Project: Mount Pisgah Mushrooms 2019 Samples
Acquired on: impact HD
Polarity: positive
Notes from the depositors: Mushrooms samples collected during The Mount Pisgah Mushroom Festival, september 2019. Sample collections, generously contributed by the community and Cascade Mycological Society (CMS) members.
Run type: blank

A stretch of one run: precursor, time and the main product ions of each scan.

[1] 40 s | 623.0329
strong (>30%): 477.9858 540.0037 623.0323
medium (5-30%): 331.9417 351.9519 393.9653 413.9706 415.9693 455.9828 457.9795 475.9909 541.0070 558.0135
weak (<5%): 289.9325 329.9491

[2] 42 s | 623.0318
strong (>30%): 477.9861 540.0043 623.0320
medium (5-30%): 331.9427 351.9534 393.9645 413.9730 415.9669 455.9824 457.9784 475.9886 541.0056 558.0155
weak (<5%): 478.9852

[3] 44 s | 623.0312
strong (>30%): 540.0041 623.0311
medium (5-30%): 331.9447 351.9509 393.9644 413.9703 415.9649 455.9816 475.9908 477.9848 541.0064 558.0153
weak (<5%): 289.9329 457.9816 478.9841

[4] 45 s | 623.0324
strong (>30%): 540.0045 623.0323
medium (5-30%): 289.9317 331.9443 351.9529 393.9644 413.9705 415.9673 455.9839 475.9870 477.9857 541.0049 558.0150
weak (<5%): 333.9381 559.0168

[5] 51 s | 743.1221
strong (>30%): 622.0272
medium (5-30%): 105.0422 122.0720 623.0319
weak (<5%): 122.0368 123.0718 624.0284 644.0168 664.0400

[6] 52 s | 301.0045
strong (>30%): 186.0705 221.0422 223.0378
medium (5-30%): 107.0330 185.0616 187.0724 204.0130 222.0462
weak (<5%): 148.9897 169.0483 198.9739 206.0106

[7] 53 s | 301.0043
strong (>30%): 185.0627 186.0695 221.0412
medium (5-30%): 107.0317 108.0410 148.9912 187.0765 204.0139 222.0464 223.0394
weak (<5%): 158.9034 169.0459 206.0139

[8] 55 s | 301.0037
strong (>30%): 186.0710 221.0422
medium (5-30%): 108.0411 185.0626 187.0753 204.0140 222.0444 223.0399
weak (<5%): 107.0321 130.9784 148.9837 159.0561

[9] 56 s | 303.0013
strong (>30%): 186.0708 221.0422 223.0396
medium (5-30%): 107.0325 108.0400 148.9876 172.9875 185.0624 187.0802 204.0123 222.0445 229.0576 247.0729

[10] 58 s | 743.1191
strong (>30%): 622.0292
medium (5-30%): 105.0423 122.0702 623.0338 644.0080
weak (<5%): 540.0015 705.9780

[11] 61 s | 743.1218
strong (>30%): 622.0321
medium (5-30%): 105.0413 122.0692 540.0078 623.0300
weak (<5%): 644.0107

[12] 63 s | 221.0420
strong (>30%): 108.0402 185.0636 186.0702
medium (5-30%): 78.9977 107.0351 112.9645 159.0578 169.0429 170.0488 187.0762 221.0425
weak (<5%): 134.9063 140.9355 158.0461

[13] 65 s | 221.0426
strong (>30%): 107.0319 108.0413 185.0627 186.0687 221.0432
medium (5-30%): 148.9883 159.0562 169.0433 170.0514 187.0746
weak (<5%): 130.9761 134.9163 158.0474

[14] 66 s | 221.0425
strong (>30%): 108.0408 185.0632 186.0700
medium (5-30%): 105.0425 107.0323 109.0435 159.0585 169.0415 170.0497 187.0749 221.0429
weak (<5%): 78.9992 80.0177 81.0381 130.9812 143.0379 160.0630 168.0383

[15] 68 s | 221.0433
strong (>30%): 107.0324 108.0408 185.0622 186.0707
medium (5-30%): 109.0438 169.0430 170.0474 187.0715 221.0415
weak (<5%): 81.0247 130.9784 149.0813 159.0535 164.9879

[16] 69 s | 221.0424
strong (>30%): 108.0406 185.0627 186.0698
medium (5-30%): 81.0254 107.0324 159.0569 169.0381 187.0730 221.0428
weak (<5%): 90.0040 105.0447 109.0427 160.0670 168.0345 170.0472 171.0512

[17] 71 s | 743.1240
strong (>30%): 622.0292
medium (5-30%): 105.0418 122.0717 540.0029 623.0323 644.0118
weak (<5%): 522.1454

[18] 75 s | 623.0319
strong (>30%): 540.0044 623.0318
medium (5-30%): 331.9429 393.9613 413.9716 415.9682 455.9831 457.9791 475.9886 477.9853 541.0060 558.0150
weak (<5%): 269.9220 289.9304 351.9513 353.9458 373.9566 478.9748

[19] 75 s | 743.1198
strong (>30%): 105.0421 622.0305
medium (5-30%): 122.0702 623.0356
weak (<5%): 123.0743 624.0218 644.0137

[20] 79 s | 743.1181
strong (>30%): 622.0293
medium (5-30%): 105.0431 122.0701 623.0339
weak (<5%): 123.0771 624.0218 644.0153

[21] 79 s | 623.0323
strong (>30%): 540.0047 623.0324
medium (5-30%): 331.9438 351.9510 393.9627 413.9711 415.9682 455.9819 475.9911 477.9851 541.0064 558.0150
weak (<5%): 125.9664 290.9156 395.9589

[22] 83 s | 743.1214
strong (>30%): 622.0306
medium (5-30%): 105.0421 122.0720 623.0338 644.0069
weak (<5%): 664.0482

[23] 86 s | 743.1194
strong (>30%): 622.0294
medium (5-30%): 105.0422 122.0695 623.0278 644.0146

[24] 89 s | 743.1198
strong (>30%): 622.0283
medium (5-30%): 105.0417 122.0705 623.0328 644.0148
weak (<5%): 540.0068 624.0436 705.9929

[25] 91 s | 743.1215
strong (>30%): 622.0284
medium (5-30%): 105.0424 122.0709 540.0034 623.0269 644.0123

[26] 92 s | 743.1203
strong (>30%): 622.0272
medium (5-30%): 105.0423 122.0706 623.0359
weak (<5%): 106.0436 478.9678 624.0361

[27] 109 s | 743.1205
strong (>30%): 622.0269
medium (5-30%): 105.0425 122.0704 623.0261 644.0135
weak (<5%): 115.0098 664.0367

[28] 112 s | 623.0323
strong (>30%): 477.9857 540.0043 623.0325
medium (5-30%): 289.9324 331.9442 351.9536 393.9636 413.9705 415.9650 455.9833 457.9796 475.9897 541.0053 558.0151
weak (<5%): 290.9157

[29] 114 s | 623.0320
strong (>30%): 540.0044 623.0322
medium (5-30%): 331.9443 351.9516 393.9632 413.9714 415.9669 455.9826 475.9905 477.9865 541.0071 558.0149

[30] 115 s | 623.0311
strong (>30%): 477.9860 540.0048 623.0318
medium (5-30%): 331.9445 351.9509 393.9629 413.9722 415.9657 455.9828 457.9770 475.9900 541.0078 558.0139
weak (<5%): 478.9894
